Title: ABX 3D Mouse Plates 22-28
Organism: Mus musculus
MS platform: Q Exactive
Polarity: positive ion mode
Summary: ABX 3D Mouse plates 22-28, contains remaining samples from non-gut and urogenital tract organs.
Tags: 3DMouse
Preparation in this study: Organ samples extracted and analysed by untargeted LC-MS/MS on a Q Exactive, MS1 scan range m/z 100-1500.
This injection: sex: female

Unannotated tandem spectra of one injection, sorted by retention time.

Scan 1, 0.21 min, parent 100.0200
57.9353 = 2, 58.9332 = 6, 58.9539 = 4, 58.9983 = 54, 59.9307 = 3, 59.9410 = 15
59.9991 = 4, 77.0086 = 28, 82.0140 = 100, 83.0145 = 8, 84.0808 = 3, 88.0043 = 4
89.0021 = 3, 95.0192 = 4

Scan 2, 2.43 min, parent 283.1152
110.0713 = 88, 223.1556 = 7, 283.1153 = 100

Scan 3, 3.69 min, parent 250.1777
89.0514 = 6, 107.9926 = 7, 135.9964 = 7, 226.9547 = 12, 250.1779 = 100

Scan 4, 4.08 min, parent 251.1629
52.9312 = 4, 54.9961 = 4, 84.9595 = 6, 85.1015 = 9, 95.0854 = 11, 117.0700 = 10
126.9797 = 6, 139.0742 = 5, 142.9027 = 6, 157.1083 = 5, 244.2755 = 6, 251.1621 = 100

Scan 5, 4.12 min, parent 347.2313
112.8568 = 4, 129.0544 = 4, 347.2310 = 100

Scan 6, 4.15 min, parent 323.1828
81.0702 = 10, 86.0966 = 6, 87.0968 = 6, 148.8732 = 6, 255.0879 = 8, 269.8467 = 6
279.1569 = 11, 285.0101 = 7, 323.1820 = 100

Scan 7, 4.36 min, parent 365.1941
88.0430 = 7, 91.9149 = 7, 107.0494 = 9, 111.0443 = 8, 163.0760 = 7, 203.1434 = 15
243.2365 = 7, 272.0604 = 6, 273.1854 = 9, 275.8539 = 6, 278.8312 = 7, 315.1915 = 8
329.1743 = 8, 365.1929 = 100

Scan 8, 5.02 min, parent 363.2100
91.0779 = 5, 101.0596 = 8, 109.8822 = 4, 357.9273 = 5, 363.2150 = 100

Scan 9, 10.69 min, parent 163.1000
105.0337 = 8, 121.8662 = 6, 163.0978 = 100

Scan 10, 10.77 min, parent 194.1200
58.0657 = 10, 87.9769 = 12, 135.0444 = 44, 149.8638 = 6, 194.1168 = 100

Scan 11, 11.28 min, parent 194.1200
58.0658 = 18, 87.9772 = 22, 135.0442 = 77, 149.0609 = 5, 194.1172 = 100
